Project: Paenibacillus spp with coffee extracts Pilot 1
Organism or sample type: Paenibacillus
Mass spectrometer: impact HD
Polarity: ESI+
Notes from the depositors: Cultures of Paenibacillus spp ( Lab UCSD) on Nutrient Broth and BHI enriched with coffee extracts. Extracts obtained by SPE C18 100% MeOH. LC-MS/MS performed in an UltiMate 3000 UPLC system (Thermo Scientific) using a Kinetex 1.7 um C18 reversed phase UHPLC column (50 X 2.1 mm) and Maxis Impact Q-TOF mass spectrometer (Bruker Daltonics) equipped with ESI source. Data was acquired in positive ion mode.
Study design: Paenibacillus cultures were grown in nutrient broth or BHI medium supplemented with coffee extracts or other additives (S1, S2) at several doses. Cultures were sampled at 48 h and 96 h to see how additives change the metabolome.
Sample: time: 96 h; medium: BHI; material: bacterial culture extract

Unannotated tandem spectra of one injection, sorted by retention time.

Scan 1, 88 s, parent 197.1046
138.035 [100]; 154.044 [75]; 124.079 [33]; 132.926 [33]; 197.105 [29]; 70.021 [29]; 150.939 [29]; 98.022 [27]; 110.035 [26]; 98.937 [25]; 195.063 [22]; 153.036 [19]; 169.106 [17]; 123.009 [14]

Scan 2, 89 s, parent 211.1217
154.044 [100]; 138.096 [66]; 211.121 [59]; 70.021 [40]; 98.021 [34]; 183.123 [26]; 114.057 [22]; 86.057 [16]; 132.927 [14]; 155.126 [14]; 150.939 [13]; 127.053 [11]; 153.038 [11]; 194.095 [10]

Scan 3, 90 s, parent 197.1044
154.045 [100]; 138.034 [76]; 124.078 [51]; 70.021 [49]; 98.937 [27]; 98.022 [26]; 132.925 [26]; 169.105 [26]; 197.105 [25]; 110.035 [24]; 123.008 [23]; 153.036 [23]; 150.939 [23]; 195.064 [16]

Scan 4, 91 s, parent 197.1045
154.044 [100]; 138.034 [61]; 70.021 [52]; 124.078 [43]; 98.021 [29]; 169.106 [22]; 110.035 [21]; 132.926 [21]; 197.104 [21]; 98.937 [21]; 153.036 [20]; 150.939 [16]; 72.037 [14]; 195.064 [13]

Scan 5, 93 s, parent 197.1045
138.035 [100]; 154.044 [98]; 124.078 [53]; 70.021 [49]; 132.926 [36]; 150.939 [33]; 98.937 [33]; 98.021 [32]; 110.035 [29]; 197.104 [28]; 153.036 [22]; 123.009 [21]; 169.107 [19]; 195.063 [19]

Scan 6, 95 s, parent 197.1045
138.035 [100]; 154.045 [97]; 70.021 [58]; 124.078 [40]; 132.926 [38]; 98.937 [35]; 110.035 [34]; 150.939 [31]; 98.021 [28]; 195.063 [25]; 169.106 [24]; 197.105 [23]; 153.037 [20]; 116.951 [20]

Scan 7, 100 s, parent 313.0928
98.938 [100]; 116.950 [36]; 134.965 [22]; 271.039 [12]; 289.056 [8]; 130.966 [7]; 274.962 [6]; 292.968 [6]; 313.092 [6]; 152.976 [6]; 190.996 [5]; 295.081 [5]

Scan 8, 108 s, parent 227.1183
86.020 [100]; 227.118 [91]; 170.041 [56]; 114.020 [52]; 136.080 [51]; 114.056 [47]; 199.120 [34]; 68.005 [29]; 86.056 [23]; 153.109 [22]; 125.038 [15]; 154.094 [13]; 72.000 [12]; 143.050 [11]

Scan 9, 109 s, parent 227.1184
86.020 [100]; 227.118 [91]; 114.020 [52]; 136.080 [49]; 170.042 [46]; 114.056 [45]; 199.120 [26]; 68.005 [23]; 125.038 [22]; 72.000 [21]; 153.108 [20]; 86.056 [19]; 154.094 [15]; 143.051 [13]

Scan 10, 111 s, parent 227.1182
86.020 [100]; 227.118 [83]; 114.019 [50]; 136.080 [46]; 114.056 [45]; 170.041 [45]; 199.120 [28]; 68.005 [26]; 72.001 [22]; 86.055 [19]; 153.109 [17]; 143.051 [14]; 154.093 [12]; 125.037 [9]

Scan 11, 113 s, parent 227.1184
86.019 [100]; 227.118 [100]; 136.081 [62]; 114.019 [61]; 114.056 [58]; 170.041 [44]; 199.121 [35]; 72.000 [29]; 68.005 [24]; 153.109 [22]; 125.038 [17]; 86.056 [17]; 154.094 [15]; 143.050 [14]

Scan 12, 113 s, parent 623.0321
540.004 [100]; 623.032 [95]; 477.984 [40]; 558.014 [34]; 393.962 [25]; 475.989 [22]; 455.982 [19]; 331.943 [15]; 413.969 [14]; 415.964 [14]; 541.006 [11]; 351.950 [8]; 289.928 [8]; 457.978 [6]

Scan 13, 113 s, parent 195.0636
138.035 [100]; 195.063 [28]; 110.035 [21]; 132.926 [15]; 123.009 [14]; 150.939 [12]; 83.019 [8]; 154.044 [6]; 72.893 [6]; 109.005 [5]; 139.038 [4]; 98.022 [4]; 124.079 [4]; 153.037 [4]

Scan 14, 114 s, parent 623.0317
540.003 [100]; 623.031 [93]; 477.984 [40]; 558.015 [34]; 475.989 [26]; 393.962 [26]; 455.981 [22]; 413.968 [16]; 415.965 [16]; 331.941 [14]; 351.950 [10]; 541.006 [10]; 289.926 [7]; 457.977 [7]

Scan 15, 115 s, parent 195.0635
138.035 [100]; 110.035 [32]; 195.063 [24]; 123.008 [19]; 132.926 [14]; 150.939 [11]; 70.021 [7]; 154.043 [7]; 139.039 [6]; 98.022 [6]; 124.079 [4]; 72.894 [4]; 109.003 [4]; 83.019 [3]

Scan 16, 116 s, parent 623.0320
540.004 [100]; 623.032 [93]; 477.985 [38]; 558.015 [34]; 475.989 [25]; 393.961 [25]; 455.982 [21]; 413.968 [17]; 415.966 [15]; 331.941 [13]; 351.949 [10]; 541.006 [10]; 457.977 [7]; 289.928 [7]

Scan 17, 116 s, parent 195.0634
138.034 [100]; 110.036 [33]; 195.063 [30]; 123.009 [20]; 132.926 [12]; 154.045 [12]; 150.939 [11]; 72.894 [7]; 98.021 [7]; 139.038 [6]; 70.020 [6]; 124.078 [5]; 109.002 [5]; 83.018 [5]

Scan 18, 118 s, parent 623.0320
540.003 [100]; 623.031 [88]; 477.985 [40]; 558.015 [34]; 393.962 [27]; 475.988 [26]; 455.982 [22]; 413.970 [17]; 331.941 [14]; 415.965 [14]; 351.949 [10]; 541.006 [10]; 289.928 [8]; 457.978 [7]

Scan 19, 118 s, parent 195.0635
138.035 [100]; 110.035 [25]; 195.063 [24]; 123.009 [19]; 132.925 [15]; 150.939 [12]; 154.045 [11]; 139.038 [8]; 83.020 [7]; 109.003 [6]; 98.021 [5]; 70.913 [5]; 72.894 [5]; 70.021 [5]

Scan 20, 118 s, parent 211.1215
154.046 [100]; 211.121 [84]; 138.097 [82]; 70.021 [69]; 183.123 [42]; 98.022 [32]; 86.056 [30]; 114.056 [27]; 153.035 [26]; 155.127 [20]; 155.049 [18]; 132.926 [16]; 150.942 [14]; 125.040 [13]

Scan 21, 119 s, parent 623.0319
540.003 [100]; 623.032 [92]; 477.985 [41]; 558.014 [34]; 475.989 [27]; 393.962 [26]; 455.981 [23]; 413.968 [17]; 415.965 [15]; 331.942 [12]; 541.007 [10]; 351.950 [9]; 289.927 [9]; 457.976 [6]

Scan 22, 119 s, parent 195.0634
138.035 [100]; 110.035 [27]; 195.062 [22]; 123.008 [16]; 132.926 [12]; 150.939 [12]; 83.019 [9]; 139.037 [9]; 154.044 [8]; 109.001 [5]; 142.924 [4]; 98.023 [4]; 70.022 [4]; 173.960 [4]

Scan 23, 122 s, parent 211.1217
154.045 [100]; 138.096 [85]; 70.021 [78]; 98.022 [57]; 211.122 [41]; 114.056 [35]; 153.037 [25]; 183.124 [23]; 86.056 [22]; 150.938 [19]; 127.056 [10]; 155.126 [10]; 72.000 [9]; 166.095 [9]

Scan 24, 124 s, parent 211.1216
154.044 [100]; 138.096 [78]; 70.022 [62]; 211.121 [52]; 98.022 [33]; 114.055 [27]; 86.057 [18]; 155.125 [15]; 150.940 [15]; 132.925 [14]; 183.122 [10]; 155.050 [10]; 166.093 [9]; 72.894 [8]

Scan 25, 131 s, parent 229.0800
181.071 [100]; 125.037 [54]; 153.073 [13]; 182.075 [6]; 70.020 [6]

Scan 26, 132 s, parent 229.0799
181.071 [100]; 125.038 [58]; 153.072 [13]; 182.074 [6]; 70.021 [6]; 84.004 [4]

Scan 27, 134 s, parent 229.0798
181.071 [100]; 125.038 [60]; 153.073 [14]; 182.074 [6]; 70.021 [6]

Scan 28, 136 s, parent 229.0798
181.071 [100]; 125.037 [52]; 153.073 [14]; 183.067 [10]; 70.021 [8]; 182.075 [4]

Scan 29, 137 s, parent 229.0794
181.071 [100]; 125.038 [58]; 183.066 [21]; 153.073 [15]; 70.021 [7]; 182.074 [6]; 84.004 [4]

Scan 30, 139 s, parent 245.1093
172.085 [100]; 182.071 [100]; 167.045 [81]; 157.060 [60]; 168.053 [52]; 171.076 [46]; 170.069 [42]; 130.032 [31]; 144.050 [17]; 154.044 [17]; 120.047 [14]; 131.039 [13]; 158.067 [13]; 156.052 [13]

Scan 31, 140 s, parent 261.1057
120.046 [100]; 98.937 [98]; 116.951 [35]; 170.041 [28]; 134.964 [16]; 103.018 [16]; 160.083 [16]; 86.019 [12]; 187.098 [12]; 170.070 [10]; 121.049 [6]; 215.095 [5]; 68.005 [5]; 91.014 [4]

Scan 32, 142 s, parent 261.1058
120.046 [100]; 98.937 [85]; 116.951 [28]; 170.041 [27]; 170.070 [16]; 187.097 [14]; 103.017 [13]; 86.019 [13]; 134.965 [13]; 160.083 [10]; 68.005 [8]; 152.978 [7]; 215.096 [5]; 176.981 [5]

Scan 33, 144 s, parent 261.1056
98.937 [100]; 120.046 [93]; 116.950 [39]; 170.042 [24]; 134.964 [19]; 160.084 [14]; 187.097 [11]; 103.017 [11]; 86.019 [10]; 170.069 [9]; 121.049 [8]; 215.097 [7]; 152.978 [7]; 194.992 [5]

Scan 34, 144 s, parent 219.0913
98.937 [100]; 120.046 [38]; 116.951 [37]; 134.965 [30]; 103.017 [9]; 152.979 [8]; 146.067 [8]; 113.000 [5]; 91.014 [5]; 129.036 [4]; 105.035 [3]

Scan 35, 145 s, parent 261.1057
120.046 [100]; 98.938 [96]; 170.041 [39]; 116.951 [38]; 86.019 [17]; 114.020 [16]; 134.965 [16]; 170.068 [14]; 160.084 [10]; 121.050 [7]; 103.017 [7]; 261.105 [7]; 187.098 [6]; 91.015 [6]

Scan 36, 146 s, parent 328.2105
229.135 [100]; 70.021 [38]; 98.937 [25]; 230.139 [11]; 183.125 [9]; 177.028 [8]; 72.038 [8]; 134.966 [6]; 317.070 [6]; 280.076 [5]; 169.107 [5]; 98.022 [4]; 136.052 [4]; 287.016 [4]

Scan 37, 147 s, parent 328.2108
229.135 [100]; 70.021 [45]; 169.106 [23]; 317.068 [23]; 120.047 [19]; 299.055 [17]; 98.939 [16]; 116.952 [11]; 280.080 [11]; 261.103 [11]; 91.015 [11]; 168.023 [10]; 72.039 [9]; 170.042 [9]

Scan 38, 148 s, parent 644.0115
280.080 [100]; 335.081 [22]; 281.089 [17]; 261.103 [17]; 644.012 [12]; 602.023 [10]; 299.058 [7]; 336.078 [6]; 622.030 [6]; 401.079 [6]; 272.082 [5]; 98.936 [5]; 333.042 [5]

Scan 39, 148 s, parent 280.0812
98.937 [100]; 177.029 [55]; 120.046 [50]; 116.950 [42]; 233.109 [29]; 191.062 [28]; 137.017 [25]; 168.024 [23]; 134.963 [22]; 261.105 [22]; 117.035 [20]; 170.042 [20]; 280.082 [20]; 129.069 [19]

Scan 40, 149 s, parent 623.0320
540.004 [100]; 623.031 [91]; 477.984 [41]; 558.015 [36]; 393.962 [26]; 475.988 [25]; 455.982 [24]; 413.970 [16]; 415.964 [15]; 331.942 [15]; 541.006 [11]; 351.950 [10]; 289.928 [9]; 457.978 [7]

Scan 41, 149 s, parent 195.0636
138.034 [100]; 110.035 [27]; 195.064 [25]; 123.009 [20]; 132.925 [10]; 139.037 [8]; 70.022 [7]; 150.938 [7]; 154.045 [7]; 83.019 [6]; 98.021 [6]; 124.078 [4]; 109.004 [3]; 70.914 [3]

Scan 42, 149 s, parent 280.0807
120.046 [100]; 98.937 [56]; 116.951 [21]; 176.981 [15]; 233.112 [14]; 121.049 [13]; 177.028 [13]; 91.015 [13]; 105.033 [11]; 261.107 [10]; 117.035 [9]; 191.059 [8]; 218.088 [7]; 158.967 [7]

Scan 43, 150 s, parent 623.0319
540.004 [100]; 623.031 [85]; 477.984 [39]; 558.014 [33]; 393.961 [26]; 475.989 [24]; 455.982 [22]; 415.965 [17]; 413.970 [17]; 331.941 [15]; 541.006 [10]; 351.950 [10]; 289.927 [8]; 457.978 [7]

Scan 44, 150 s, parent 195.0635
138.035 [100]; 110.035 [32]; 195.064 [23]; 123.009 [13]; 154.043 [9]; 150.939 [8]; 132.926 [7]; 83.019 [7]; 139.037 [5]; 98.023 [4]; 109.002 [4]; 70.021 [4]; 72.894 [3]; 124.079 [3]

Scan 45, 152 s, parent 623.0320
540.003 [100]; 623.031 [90]; 477.984 [40]; 558.015 [35]; 393.961 [27]; 475.989 [25]; 455.981 [24]; 413.969 [17]; 331.941 [16]; 415.965 [13]; 541.006 [11]; 351.949 [10]; 289.928 [9]; 457.978 [7]

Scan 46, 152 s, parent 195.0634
138.035 [100]; 110.035 [26]; 195.064 [22]; 123.009 [13]; 132.927 [12]; 154.044 [8]; 83.019 [7]; 139.038 [6]; 150.939 [5]; 98.022 [5]; 109.003 [5]; 72.893 [4]; 124.079 [3]; 142.922 [3]

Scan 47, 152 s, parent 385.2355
215.117 [100]; 127.054 [54]; 155.052 [44]; 70.021 [23]; 272.143 [20]; 86.056 [13]; 216.120 [11]; 169.107 [10]; 255.117 [4]; 226.133 [4]; 110.035 [4]; 143.087 [4]; 156.055 [4]; 171.086 [3]

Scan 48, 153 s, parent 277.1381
120.046 [100]; 98.938 [91]; 136.044 [78]; 107.013 [52]; 86.055 [44]; 116.951 [31]; 204.114 [23]; 233.111 [20]; 191.061 [19]; 171.086 [17]; 91.015 [17]; 134.964 [17]; 218.089 [13]; 179.060 [12]

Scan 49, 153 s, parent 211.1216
154.044 [100]; 138.096 [47]; 70.021 [40]; 98.022 [37]; 211.121 [29]; 86.056 [27]; 183.123 [22]; 153.037 [15]; 155.125 [14]; 114.056 [11]; 155.049 [8]; 126.045 [5]; 137.039 [4]; 194.094 [4]

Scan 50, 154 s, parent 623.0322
540.004 [100]; 623.032 [89]; 477.985 [38]; 558.015 [33]; 475.989 [25]; 393.962 [24]; 455.980 [20]; 413.969 [15]; 415.965 [13]; 331.942 [13]; 351.949 [9]; 541.006 [8]; 289.928 [8]; 457.979 [7]

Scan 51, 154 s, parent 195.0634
138.035 [100]; 110.036 [30]; 195.063 [27]; 123.009 [17]; 150.939 [9]; 132.926 [8]; 154.044 [6]; 139.036 [6]; 70.022 [6]; 109.003 [5]; 83.019 [5]; 124.078 [4]; 98.021 [3]

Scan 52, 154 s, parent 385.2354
215.118 [100]; 127.053 [61]; 155.053 [59]; 70.021 [37]; 98.937 [24]; 272.146 [21]; 116.952 [21]; 309.101 [16]; 110.036 [15]; 343.081 [15]; 216.120 [14]; 345.120 [14]; 86.056 [14]; 183.122 [11]

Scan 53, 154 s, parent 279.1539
98.937 [100]; 120.047 [31]; 116.951 [31]; 86.056 [23]; 134.964 [12]; 191.062 [11]; 117.034 [10]; 218.086 [10]; 91.015 [10]; 204.068 [9]; 176.980 [8]; 233.110 [8]; 105.033 [7]; 205.077 [7]

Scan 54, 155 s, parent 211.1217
154.045 [100]; 138.096 [52]; 70.021 [45]; 98.022 [39]; 86.056 [30]; 211.121 [25]; 183.123 [25]; 153.037 [17]; 114.055 [15]; 155.125 [13]; 155.048 [8]; 127.052 [5]; 137.039 [5]; 166.095 [5]

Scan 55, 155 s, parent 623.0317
540.003 [100]; 623.031 [93]; 477.985 [39]; 558.014 [33]; 475.989 [21]; 455.981 [20]; 393.961 [20]; 413.969 [16]; 415.965 [14]; 331.942 [12]; 541.006 [10]; 351.949 [9]; 289.929 [7]; 457.978 [6]

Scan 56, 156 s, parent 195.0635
138.035 [100]; 110.035 [27]; 195.064 [22]; 123.009 [14]; 132.925 [9]; 154.044 [8]; 150.939 [7]; 83.019 [7]; 139.035 [6]; 109.004 [6]; 98.021 [4]; 70.021 [4]; 72.894 [4]

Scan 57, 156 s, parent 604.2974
261.106 [100]; 326.159 [78]; 233.109 [70]; 227.082 [68]; 197.104 [62]; 489.230 [59]; 136.044 [54]; 169.107 [53]; 604.299 [36]; 360.180 [26]; 70.022 [22]; 327.164 [22]; 262.110 [20]; 441.232 [15]

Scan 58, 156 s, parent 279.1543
98.937 [100]; 116.951 [39]; 134.964 [29]; 191.059 [21]; 120.047 [19]; 218.087 [18]; 205.077 [17]; 86.056 [14]; 105.033 [14]; 117.034 [13]; 91.014 [12]; 176.980 [10]; 152.977 [9]; 203.064 [9]

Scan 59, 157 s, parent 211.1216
154.045 [100]; 138.096 [67]; 70.021 [63]; 98.021 [47]; 211.122 [44]; 86.056 [28]; 114.056 [24]; 183.123 [22]; 153.036 [16]; 155.125 [14]; 155.048 [11]; 194.093 [10]; 110.026 [8]; 72.000 [7]

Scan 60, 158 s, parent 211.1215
70.021 [100]; 154.044 [89]; 211.121 [75]; 138.096 [71]; 98.022 [60]; 114.056 [52]; 183.123 [33]; 72.001 [20]; 86.055 [18]; 110.027 [14]; 155.125 [14]; 111.991 [13]; 166.095 [12]; 153.036 [11]

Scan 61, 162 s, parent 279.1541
120.046 [100]; 98.937 [25]; 107.012 [18]; 136.044 [17]; 86.056 [16]; 103.017 [12]; 91.014 [9]; 116.952 [8]; 204.116 [8]; 119.015 [7]; 121.050 [6]; 218.090 [5]; 134.966 [5]; 105.032 [4]

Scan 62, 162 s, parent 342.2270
229.134 [100]; 70.021 [28]; 183.123 [13]; 86.056 [10]; 230.138 [8]; 110.035 [4]; 120.047 [4]; 84.039 [3]

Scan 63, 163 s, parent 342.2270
229.134 [100]; 70.021 [34]; 183.123 [27]; 110.034 [18]; 86.055 [13]; 98.937 [10]; 84.039 [7]; 230.139 [7]; 130.966 [7]; 211.120 [5]; 197.052 [4]; 187.930 [4]; 132.073 [4]; 98.022 [4]

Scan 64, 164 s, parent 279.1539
98.937 [100]; 116.951 [33]; 120.046 [29]; 191.061 [28]; 129.069 [18]; 117.035 [17]; 105.032 [16]; 179.060 [15]; 203.061 [15]; 84.040 [15]; 233.113 [14]; 205.080 [13]; 134.964 [12]; 158.968 [11]

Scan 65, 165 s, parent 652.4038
244.110 [100]; 169.106 [21]; 310.199 [14]; 147.046 [14]; 245.113 [13]; 213.137 [13]; 197.104 [11]; 440.244 [11]; 185.140 [8]; 227.083 [5]; 70.021 [3]; 409.272 [3]

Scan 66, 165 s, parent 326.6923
244.110 [100]; 147.046 [63]; 185.139 [60]; 169.106 [57]; 130.017 [40]; 70.021 [36]; 213.137 [34]; 86.056 [30]; 227.082 [30]; 72.038 [21]; 197.104 [19]; 245.112 [18]; 310.199 [10]; 211.121 [9]

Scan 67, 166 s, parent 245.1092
154.044 [100]; 120.046 [55]; 70.021 [20]; 172.085 [19]; 153.036 [13]; 103.017 [9]; 98.022 [8]; 217.110 [6]; 245.109 [6]; 155.048 [6]; 137.040 [5]; 111.991 [4]; 121.049 [4]; 125.038 [4]

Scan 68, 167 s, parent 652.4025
244.110 [100]; 169.105 [21]; 147.045 [18]; 440.242 [18]; 310.198 [17]; 245.114 [11]; 197.104 [11]; 213.136 [9]; 185.139 [7]; 361.096 [6]; 319.086 [6]; 364.066 [5]; 441.246 [5]; 301.070 [5]

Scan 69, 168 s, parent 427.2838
215.117 [100]; 211.122 [60]; 183.123 [38]; 197.104 [33]; 169.107 [26]; 86.056 [17]; 70.021 [17]; 345.120 [15]; 217.111 [14]; 185.138 [13]; 310.197 [13]; 327.108 [12]; 216.121 [11]; 110.034 [10]

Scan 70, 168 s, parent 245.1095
154.044 [100]; 120.046 [51]; 70.021 [21]; 172.084 [14]; 98.021 [10]; 153.037 [10]; 217.113 [7]; 103.017 [7]; 102.931 [6]; 146.029 [5]; 160.084 [4]; 98.937 [4]; 131.017 [4]; 245.110 [3]

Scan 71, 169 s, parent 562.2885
229.134 [100]; 185.066 [25]; 230.137 [18]; 203.079 [16]; 104.015 [14]; 175.081 [13]; 70.021 [6]; 130.053 [6]; 141.034 [5]; 360.182 [4]; 157.067 [4]; 204.086 [4]; 316.124 [4]

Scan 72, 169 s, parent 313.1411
120.047 [100]; 98.938 [15]; 103.017 [11]; 116.951 [8]; 121.050 [8]; 84.039 [4]; 134.966 [4]; 215.002 [3]

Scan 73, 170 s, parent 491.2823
229.134 [100]; 136.044 [49]; 70.021 [17]; 235.123 [14]; 230.137 [14]; 183.124 [5]; 137.047 [4]

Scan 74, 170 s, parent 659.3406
245.094 [100]; 217.111 [25]; 489.228 [12]; 246.101 [10]; 268.149 [10]; 70.020 [6]; 392.171 [5]; 319.082 [5]; 490.235 [4]; 169.071 [4]; 120.045 [3]; 387.236 [3]; 301.071 [3]

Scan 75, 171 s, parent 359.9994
317.044 [100]; 318.048 [31]; 299.036 [26]; 292.970 [9]; 256.947 [8]; 274.959 [7]; 319.048 [7]; 289.048 [6]; 98.937 [6]; 319.083 [5]; 300.036 [5]; 245.105 [5]; 301.072 [5]; 271.037 [5]

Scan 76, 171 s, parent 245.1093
120.046 [100]; 154.044 [99]; 98.022 [28]; 70.021 [19]; 172.085 [17]; 153.036 [15]; 103.017 [13]; 217.111 [6]; 245.109 [6]; 121.050 [6]; 155.048 [5]; 137.040 [4]; 126.045 [4]; 91.015 [4]

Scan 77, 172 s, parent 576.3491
223.134 [100]; 251.131 [83]; 211.121 [74]; 183.124 [71]; 110.035 [40]; 326.194 [36]; 178.107 [18]; 224.137 [15]; 116.036 [14]; 461.280 [13]; 576.349 [13]; 252.134 [11]; 212.125 [10]; 229.134 [10]

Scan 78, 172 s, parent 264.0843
169.030 [100]; 138.024 [78]; 120.048 [65]; 199.037 [59]; 98.937 [56]; 245.111 [51]; 227.054 [46]; 160.022 [45]; 215.000 [38]; 151.016 [35]; 264.084 [33]; 154.044 [33]; 196.989 [32]; 218.130 [28]

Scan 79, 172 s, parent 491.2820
245.109 [100]; 120.046 [17]; 246.113 [15]; 217.111 [7]; 229.133 [6]; 154.045 [5]; 70.021 [5]; 136.043 [4]

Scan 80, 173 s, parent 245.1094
120.046 [100]; 154.044 [99]; 98.022 [34]; 70.021 [21]; 172.085 [17]; 153.037 [15]; 103.017 [15]; 121.050 [6]; 245.109 [6]; 217.111 [5]; 155.048 [5]; 137.039 [4]; 126.045 [4]; 131.017 [3]

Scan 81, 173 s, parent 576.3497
223.134 [100]; 251.131 [70]; 211.122 [68]; 183.123 [67]; 110.035 [40]; 326.194 [33]; 178.108 [22]; 116.035 [15]; 224.136 [14]; 252.135 [13]; 212.125 [11]; 461.280 [11]; 576.348 [10]; 229.133 [9]

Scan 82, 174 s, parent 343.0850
319.083 [100]; 301.072 [73]; 283.059 [44]; 98.939 [17]; 116.953 [14]; 320.087 [13]; 195.007 [9]; 182.072 [8]; 86.057 [8]; 284.064 [8]; 130.033 [7]; 153.990 [7]; 110.035 [7]; 172.004 [7]

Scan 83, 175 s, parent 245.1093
120.046 [100]; 154.044 [92]; 98.022 [20]; 172.085 [20]; 70.021 [18]; 153.035 [14]; 103.017 [10]; 121.050 [9]; 141.071 [7]; 91.015 [7]; 217.111 [7]; 86.056 [6]; 111.991 [6]; 245.110 [4]

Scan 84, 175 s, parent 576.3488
223.133 [100]; 251.131 [80]; 211.121 [71]; 183.124 [64]; 110.035 [42]; 326.195 [29]; 178.107 [23]; 116.035 [16]; 212.125 [13]; 252.135 [13]; 576.345 [12]; 224.136 [11]; 229.134 [10]; 461.282 [10]

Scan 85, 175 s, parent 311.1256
136.043 [100]; 120.046 [80]; 107.013 [56]; 238.102 [25]; 98.937 [24]; 114.007 [21]; 146.029 [15]; 91.014 [14]; 70.021 [10]; 119.016 [9]; 226.988 [9]; 112.999 [9]; 205.074 [8]; 130.032 [8]

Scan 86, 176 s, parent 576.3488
223.134 [100]; 183.124 [74]; 251.132 [69]; 211.122 [67]; 110.035 [44]; 326.195 [23]; 178.107 [19]; 116.036 [14]; 252.135 [14]; 224.136 [13]; 212.124 [10]; 206.105 [9]; 229.135 [9]; 461.281 [9]

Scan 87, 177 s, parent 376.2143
229.134 [100]; 120.046 [51]; 70.021 [28]; 217.111 [13]; 130.968 [11]; 183.124 [11]; 292.971 [11]; 274.957 [10]; 86.055 [9]; 263.123 [9]; 230.139 [8]; 256.945 [8]; 98.937 [8]; 121.050 [7]

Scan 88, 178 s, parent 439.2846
183.123 [100]; 211.122 [75]; 116.035 [21]; 70.021 [19]; 229.135 [15]; 184.126 [15]; 86.056 [11]; 324.214 [9]; 212.124 [9]; 326.194 [7]; 98.023 [4]; 126.021 [4]; 110.036 [3]

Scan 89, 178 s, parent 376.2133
229.133 [100]; 120.046 [66]; 70.021 [40]; 263.123 [24]; 292.970 [16]; 217.113 [14]; 183.122 [14]; 230.138 [13]; 148.981 [11]; 98.937 [9]; 86.057 [8]; 216.930 [8]; 121.049 [7]; 274.959 [6]

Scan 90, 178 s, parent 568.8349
230.093 [100]; 226.098 [22]; 468.238 [22]; 213.065 [12]; 231.095 [10]; 339.190 [10]; 133.028 [9]; 129.070 [8]; 469.244 [7]; 70.021 [5]; 243.117 [4]; 130.032 [4]; 284.120 [3]; 329.166 [3]

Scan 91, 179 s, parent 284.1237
130.033 [100]; 170.033 [13]; 110.035 [12]; 131.036 [9]; 211.096 [6]; 156.049 [6]; 132.048 [6]; 159.061 [5]; 284.124 [4]; 235.100 [4]; 98.937 [4]; 155.050 [4]
